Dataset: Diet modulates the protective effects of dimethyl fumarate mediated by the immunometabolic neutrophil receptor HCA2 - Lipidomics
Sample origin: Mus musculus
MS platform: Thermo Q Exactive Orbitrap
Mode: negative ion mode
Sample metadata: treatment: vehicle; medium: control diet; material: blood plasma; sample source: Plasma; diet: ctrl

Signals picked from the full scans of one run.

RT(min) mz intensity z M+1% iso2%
4.72 977.6060 5.0e4 1 63 -
4.72 604.8751 4.1e4 - - -
4.75 520.9128 2.8e5 1 10 -
4.75 871.5784 1.1e5 1 63 -
4.75 534.9287 1.1e5 1 12 -
4.75 452.9250 1.0e5 - - -
4.75 931.5987 1.0e5 1 60 -
4.75 692.4359 7.1e4 1 49 -
4.75 559.4736 6.9e4 - - -
4.75 475.3298 6.1e4 - - -
4.75 751.9242 5.7e4 1 21 -
4.75 601.4146 5.4e4 - - -
4.75 466.9405 5.2e4 - - -
4.75 709.4360 4.4e4 - - -
4.75 763.4372 4.4e4 - - -
4.75 409.3130 4.1e4 - - -
4.75 536.8869 4.0e4 - - -
4.77 281.2496 4.5e5 1 21 -
4.77 381.1754 3.2e5 1 25 -
4.77 441.0900 3.1e5 1 31 -
4.77 315.0430 2.9e5 1 12 -
4.77 293.1771 2.8e5 1 20 -
4.77 361.1649 2.6e5 1 20 -
4.77 349.2373 2.3e5 1 22 -
4.77 528.3509 2.0e5 1 39 -
4.77 344.9996 1.5e5 1 20 -
4.77 515.3319 1.5e5 1 41 -
4.77 1213.6570 1.4e5 1 72 37
4.77 646.4305 1.2e5 - - -
4.77 547.9604 1.2e5 1 19 -
4.77 757.1648 1.1e5 1 27 -
4.77 411.2082 1.1e5 1 22 -
4.77 689.1773 1.1e5 - - -
4.77 459.3290 1.1e5 1 42 -
4.77 993.4169 9.6e4 1 50 -
4.77 825.1531 9.0e4 1 32 -
4.77 925.4291 8.8e4 1 47 -
4.77 718.4520 8.8e4 - - -
4.77 615.9482 8.6e4 1 12 -
4.77 300.0063 8.3e4 - - -
4.77 1061.4047 8.0e4 1 53 -
4.77 662.4254 7.5e4 1 62 -
4.77 378.1551 7.4e4 - - -
4.77 857.4409 7.4e4 1 38 -
4.77 621.1891 7.3e4 - - -
4.77 553.2012 6.5e4 - - -
4.77 485.2133 6.4e4 - - -
4.77 683.9362 6.3e4 1 23 -
4.77 834.5555 5.3e4 1 53 -
4.77 510.8840 5.1e4 - - -
4.77 609.4770 4.7e4 - - -
4.77 472.1786 4.3e4 - - -
4.77 610.3243 4.2e4 - - -
4.81 708.4917 5.4e5 1 43 10
4.81 664.3849 2.2e5 1 33 -
4.81 622.4122 2.1e5 1 39 -
4.81 562.3908 1.8e5 1 38 -
4.81 732.3728 1.7e5 1 33 -
4.81 585.4895 1.6e5 1 39 -
4.81 366.2276 1.3e5 1 19 -
4.81 800.3607 1.2e5 1 35 -
4.81 868.3484 1.2e5 1 35 -
4.81 936.3366 1.1e5 1 34 -
4.81 929.5851 9.8e4 - - -
4.81 734.5076 8.8e4 1 46 -
4.81 1004.3244 8.3e4 1 32 -
4.81 789.4531 7.9e4 1 40 -
4.81 721.4653 7.8e4 - - -
4.81 440.0823 7.2e4 - - -
4.81 1297.6549 5.4e4 1 49 -
4.81 690.4006 4.0e4 1 35 -
4.83 701.5307 1.6e5 1 47 15
4.83 729.1825 7.4e4 1 74 -
4.83 311.2970 7.3e4 1 24 -
4.83 564.9394 5.5e4 - - -
4.87 880.6215 1.3e5 1 50 -
4.89 958.5746 2.6e5 1 62 20
4.96 397.3335 4.1e4 - - -
4.99 760.5206 1.9e5 1 47 14
4.99 985.6067 1.3e5 1 45 -
4.99 648.4265 1.1e5 1 54 -
4.99 618.2695 7.4e4 - - -
4.99 549.2659 7.0e4 - - -
4.99 931.1898 6.6e4 1 57 -
4.99 1029.6778 6.2e4 1 58 -
5.01 577.3185 6.4e5 1 34 6
5.01 1089.5734 5.9e5 1 85 31
5.01 523.2632 5.8e5 1 33 39
5.01 931.6175 5.5e5 1 57 21
5.01 1157.5608 5.2e5 1 62 26
5.01 873.2299 4.0e5 1 36 17
5.01 1225.5475 3.4e5 1 68 31
5.01 593.4795 3.1e5 1 37 -
5.01 987.6213 3.0e5 1 66 25
5.01 832.2896 2.2e5 1 64 -
5.01 595.2631 2.1e5 1 29 -
5.01 1293.5355 1.8e5 1 86 34
5.01 1009.2060 1.8e5 1 39 -
5.01 659.2389 1.6e5 1 43 36
5.01 591.2510 1.5e5 1 24 37
5.01 900.2779 1.4e5 1 40 -
5.01 663.2506 1.3e5 1 32 -
5.01 781.2811 1.3e5 1 56 -
5.01 795.2138 1.3e5 1 36 30
5.01 713.2942 1.3e5 1 40 -
5.01 1361.5235 1.2e5 1 71 -
5.01 1079.5436 1.2e5 1 74 54
5.01 968.2640 1.1e5 1 47 -
5.01 863.2012 1.1e5 1 33 47
5.01 849.2689 1.1e5 1 48 -
5.01 751.2711 1.1e5 1 40 -
5.01 588.4046 1.0e5 1 39 -
5.01 917.2568 1.0e5 1 31 -
5.01 731.2388 9.5e4 1 66 -
5.01 985.2459 9.3e4 1 33 -
5.01 1038.5749 9.0e4 1 64 -
5.01 955.2337 8.4e4 1 33 -
5.01 1036.2527 8.2e4 1 44 -
5.01 1023.2215 7.6e4 1 59 -
5.01 487.3796 7.6e4 1 45 -
5.01 822.2322 7.4e4 - - -
5.01 1201.5868 7.2e4 - - -
5.01 683.2829 7.1e4 - - -
5.01 615.2954 6.7e4 - - -
5.01 686.2572 6.6e4 - - -
5.01 647.2719 6.3e4 - - -
5.01 685.2416 6.2e4 - - -
5.01 617.2533 5.8e4 - - -
5.01 828.1725 5.7e4 - - -
5.01 815.1985 5.4e4 - - -
5.01 615.2304 4.7e4 - - -
5.01 1026.1911 4.7e4 - - -
5.01 935.2004 4.7e4 - - -
5.01 889.2046 4.2e4 - - -
5.01 344.0051 4.1e4 - - -
5.01 821.2169 4.1e4 - - -
5.04 805.2425 5.2e5 1 39 13
5.04 491.3200 3.9e5 1 30 -
5.04 941.2181 2.8e5 1 43 18
5.04 727.2266 1.8e5 1 29 59
5.04 819.2581 1.2e5 1 30 -
5.04 465.3488 1.2e5 - - -
5.04 645.3067 1.1e5 1 44 -
5.04 887.2454 1.1e5 1 49 -
5.04 1429.5078 1.1e5 - - -
5.04 799.2262 1.0e5 - - -
5.04 1147.5335 8.6e4 - - -
5.04 1497.4930 8.5e4 - - -
5.04 781.4706 8.0e4 1 70 -
5.04 1215.5208 7.9e4 - - -
5.04 754.2455 7.0e4 1 47 -
5.04 547.3074 6.5e4 - - -
5.04 465.2508 6.4e4 - - -
5.04 1104.2378 6.1e4 - - -
5.04 1269.5730 6.0e4 - - -
5.04 1337.5585 5.6e4 - - -
5.04 750.4999 5.1e4 - - -
5.04 753.2282 4.8e4 - - -
5.04 559.3071 4.0e4 - - -
5.07 1077.1930 9.6e4 1 51 -
5.07 999.1773 7.4e4 - - -
5.07 621.4380 7.3e4 1 38 -
5.07 1145.1819 7.1e4 - - -
5.07 1091.2072 5.5e4 - - -
5.07 867.2129 5.2e4 - - -
5.07 1213.1684 5.1e4 - - -
5.07 561.3804 4.8e4 - - -
5.07 1053.2321 4.7e4 1 78 -
5.07 910.1759 4.6e4 - - -
5.07 1159.1990 4.5e4 - - -
5.11 551.3601 2.7e5 1 32 7
5.11 778.5314 2.4e5 1 57 -
5.14 752.5161 5.4e5 1 49 14
5.14 577.3754 1.1e5 - - -
5.14 573.3419 1.0e5 - - -
5.14 820.5039 8.0e4 - - -
5.14 615.4616 7.4e4 - - -
5.19 862.6080 2.6e5 1 57 19
5.21 505.3366 7.9e4 1 24 -
5.21 509.3308 5.4e4 - - -
5.21 911.5718 5.1e4 1 70 -
5.21 550.3533 4.5e4 - - -
5.23 978.5983 3.5e5 1 64 24
5.23 722.5061 1.8e5 1 53 14
5.23 1005.6342 9.6e4 1 72 32
5.23 937.5859 8.8e4 1 64 -
5.23 1029.5961 6.5e4 1 71 -
5.25 882.6337 4.5e4 1 56 23
5.27 508.3578 6.2e4 1 32 -
5.29 467.3213 3.1e5 1 31 4
5.29 591.3922 8.9e4 1 36 -
5.31 547.3093 3.0e5 1 34 -
5.31 564.2995 1.3e5 1 28 -
5.31 615.2972 1.1e5 1 37 -
5.31 683.2852 1.0e5 1 29 -
5.31 751.2726 8.9e4 1 40 -
5.31 819.2610 7.1e4 1 45 -
5.31 548.4106 6.9e4 1 36 -
5.31 591.3359 6.9e4 1 37 -
5.31 537.2803 6.3e4 1 37 29
5.31 955.2362 5.5e4 1 43 -
5.31 887.2483 5.3e4 1 37 -
5.31 610.4117 4.9e4 1 29 -
5.35 608.4327 5.5e4 1 37 -
5.35 550.3898 4.3e4 1 32 -
5.37 492.3481 2.1e5 1 29 -
5.37 552.3693 6.4e4 1 29 -
5.40 522.3954 2.2e5 1 29 5
5.40 582.4170 1.9e5 1 30 6
5.40 422.3086 1.2e5 1 28 -
5.40 446.3330 4.4e4 1 19 -
5.40 605.4095 4.2e4 1 46 -
5.42 509.3327 7.1e4 1 38 -
5.49 494.3646 3.6e5 1 26 5
5.49 864.6277 5.5e4 1 56 23
5.49 463.3245 4.7e4 1 30 -
5.57 427.3239 7.3e4 1 29 -
5.59 734.5071 4.0e4 1 48 -
5.66 818.5593 9.3e4 1 76 -
5.66 833.2753 4.5e4 - - -
5.66 919.6180 4.4e4 - - -
5.68 605.4072 4.5e5 1 38 9
5.68 851.6298 2.5e5 1 53 -
5.68 556.3805 2.1e5 1 39 -
5.68 561.3242 2.0e5 1 44 -
5.68 897.6361 1.3e5 1 64 -
5.68 673.3951 1.1e5 1 50 -
5.68 578.3143 1.0e5 1 29 -
5.68 588.4313 9.8e4 1 41 -
5.68 842.5578 7.5e4 1 59 -
5.68 765.2872 7.1e4 - - -
5.68 697.2996 6.4e4 - - -
5.68 629.3118 6.1e4 1 40 -
5.68 646.8590 5.5e4 - - -
5.68 809.3707 4.5e4 - - -
5.68 551.2951 4.4e4 - - -
5.71 923.5079 1.9e5 1 68 25
5.71 1280.4193 1.6e5 - - -
5.71 830.5251 1.4e5 1 43 -
5.71 945.4900 8.1e4 - - -
5.71 898.5125 4.1e4 - - -
5.74 1076.4582 4.7e5 1 56 17
5.74 821.4980 3.8e5 1 42 18
5.74 1144.4453 2.8e5 1 51 21
5.74 794.4803 2.4e5 1 55 43
5.74 848.5347 2.1e5 1 47 -
5.74 1212.4321 1.9e5 1 60 -
5.74 1496.0312 1.6e5 1 110 -
5.74 930.4564 1.4e5 1 62 51
5.74 862.4677 1.1e5 - - -
5.74 984.5086 9.7e4 - - -
5.74 1158.4603 9.4e4 - - -
5.74 1052.4961 8.7e4 - - -
5.74 1120.4822 8.7e4 - - -
5.74 1348.4050 8.1e4 - - -
5.74 916.5222 8.1e4 - - -
5.74 957.4707 7.6e4 - - -
5.74 1226.4491 7.0e4 - - -
5.74 1125.4867 7.0e4 1 72 -
5.74 1103.5034 6.8e4 - - -
5.74 866.5594 6.7e4 1 54 -
5.74 1193.4753 5.5e4 - - -
5.74 1070.4372 5.4e4 - - -
5.74 934.4645 5.3e4 - - -
5.74 864.4663 5.1e4 - - -
5.77 1008.4705 6.3e5 1 53 19
5.77 998.4433 1.6e5 1 37 49
5.77 803.5329 1.2e5 - - -
5.77 1022.4844 9.9e4 - - -
5.77 1134.4170 6.9e4 1 68 -
5.77 954.4987 6.1e4 - - -
5.77 1450.6951 5.8e4 - - -
5.77 889.4851 5.6e4 - - -
5.77 1024.4430 4.5e4 - - -
5.79 827.1660 1.3e5 - - -
5.79 378.1537 1.2e5 1 18 -
5.79 368.2422 1.1e5 - - -
5.79 1090.4740 9.0e4 1 53 -
5.79 1314.7224 8.7e4 - - -
5.79 1382.7110 8.4e4 - - -
5.79 341.9999 7.6e4 - - -
5.79 1202.4055 6.2e4 - - -
5.79 1133.4188 5.9e4 - - -
5.79 578.8710 5.9e4 - - -
5.79 844.5708 5.7e4 - - -
5.79 820.5717 5.2e4 - - -
5.79 738.8913 5.1e4 - - -
5.79 1110.6966 5.0e4 - - -
5.79 362.1672 4.9e4 - - -
5.79 405.1900 4.8e4 - - -
5.83 383.1898 4.7e5 - - -
5.83 588.8993 2.7e5 - - -
5.83 520.9112 2.7e5 1 9 -
5.83 315.0418 2.5e5 1 13 -
5.83 283.2644 2.5e5 1 17 -
5.83 293.1762 2.4e5 1 29 -
5.83 325.1845 2.4e5 1 25 -
5.83 650.4421 2.3e5 1 36 -
5.83 590.4209 1.8e5 1 37 -
5.83 351.2520 1.7e5 1 22 -
5.83 534.9271 1.4e5 - - -
5.83 589.5188 1.4e5 - - -
5.83 1065.4320 1.3e5 1 91 41
5.83 997.4440 1.3e5 - - -
5.83 339.2003 1.3e5 1 16 -
5.83 311.1690 1.3e5 1 23 -
5.83 929.4570 1.2e5 - - -
5.83 717.5212 1.2e5 1 39 -
5.83 452.9235 1.1e5 - - -
5.83 861.4689 1.1e5 - - -
5.83 793.4830 1.0e5 - - -
5.83 677.4361 9.4e4 - - -
5.83 602.9153 9.3e4 - - -
5.83 691.1907 9.1e4 - - -
5.83 725.4946 8.5e4 1 58 -
5.83 413.2227 8.4e4 - - -
5.83 300.0053 8.2e4 - - -
5.83 564.9378 7.9e4 - - -
5.83 657.5003 7.7e4 - - -
5.83 905.5215 7.6e4 - - -
5.83 555.2153 6.8e4 - - -
5.83 895.1544 6.1e4 - - -
5.83 1079.4531 5.7e4 - - -
5.83 718.4297 5.6e4 - - -
5.83 466.9393 5.6e4 - - -
5.83 297.1532 5.5e4 - - -
5.83 353.2007 5.2e4 - - -
5.83 510.8827 5.2e4 - - -
5.83 309.1740 5.0e4 - - -
5.83 461.3071 4.6e4 - - -
5.83 265.1483 4.3e4 - - -
5.83 592.3680 4.3e4 - - -
5.83 384.9359 4.2e4 - - -
5.87 590.4477 3.0e5 1 31 -
5.87 656.8876 1.3e5 - - -
5.87 1342.7485 1.0e5 - - -
5.87 487.2273 5.4e4 - - -
5.87 632.9260 4.9e4 - - -
5.87 751.9229 4.2e4 - - -
5.89 780.5490 7.8e4 - - -
5.89 724.8755 7.1e4 - - -
5.89 670.9035 6.3e4 - - -
5.89 881.5219 5.8e4 - - -
5.89 700.9141 4.3e4 - - -
5.92 865.5070 1.7e5 1 54 17
5.92 619.4246 8.5e4 1 39 -
5.92 760.4040 5.9e4 1 34 -
5.95 624.4280 4.3e5 1 33 7
5.95 564.4062 3.6e5 1 31 -
5.95 971.6301 1.0e5 1 63 -
5.95 692.4165 6.6e4 1 40 -
5.95 969.6155 5.6e4 1 75 -
5.95 828.3926 4.2e4 1 44 -
5.95 593.4090 4.1e4 - - -
5.97 901.5510 4.8e4 1 52 -
5.99 1442.7865 9.9e4 1 82 35
6.02 1368.7696 8.5e4 1 72 37
6.02 786.5126 6.8e4 1 44 13
6.06 602.4493 2.5e5 1 36 -
6.06 490.3596 5.1e4 1 30 -
6.09 640.3712 1.6e5 1 37 9
6.09 536.3905 8.2e4 1 36 8
6.09 655.4252 7.2e4 1 49 -
6.09 806.5664 6.6e4 1 44 18
6.12 560.4379 3.0e5 1 36 6
6.12 590.4486 1.6e5 1 30 -
6.12 866.5603 1.1e5 1 51 -
6.12 879.5081 4.3e4 1 50 -
6.14 842.5594 1.3e5 1 53 -
6.17 780.5491 3.8e5 1 52 16
6.17 841.5065 1.1e5 1 50 19
6.17 848.5372 7.4e4 1 47 -
6.24 601.3746 3.0e5 1 39 6
6.24 647.3805 1.1e5 1 44 -
6.24 669.3626 1.0e5 1 37 -
6.24 855.5067 1.0e5 1 48 -
6.24 605.4089 7.3e4 1 35 -
6.24 805.3379 6.8e4 1 42 -
6.24 873.3254 6.5e4 1 38 -
6.24 715.3684 6.3e4 1 38 -
6.24 783.3562 5.8e4 1 38 -
6.24 941.3133 4.0e4 1 38 -
6.26 672.4519 5.6e4 1 44 -
6.26 737.3501 5.3e4 1 39 -
6.26 1339.7078 5.0e4 1 74 42
6.28 762.5108 1.4e5 1 45 16
6.28 896.5487 6.0e4 1 55 20
6.28 818.5587 4.7e4 1 53 -
6.31 1135.7111 8.6e4 1 67 31
6.33 750.5376 2.9e5 1 51 15
6.36 607.4238 4.8e5 1 37 8
6.36 597.3950 1.1e5 1 41 33
6.36 651.4502 7.0e4 1 39 -
6.36 919.4626 4.8e4 2 80 -
6.36 624.4121 4.5e4 1 46 -
6.36 885.4935 4.3e4 1 49 -
6.38 817.5060 2.6e5 1 48 12
6.38 1534.8521 7.9e4 1 90 36
6.38 911.4642 6.6e4 2 99 -
6.40 1119.7179 4.4e5 1 73 32
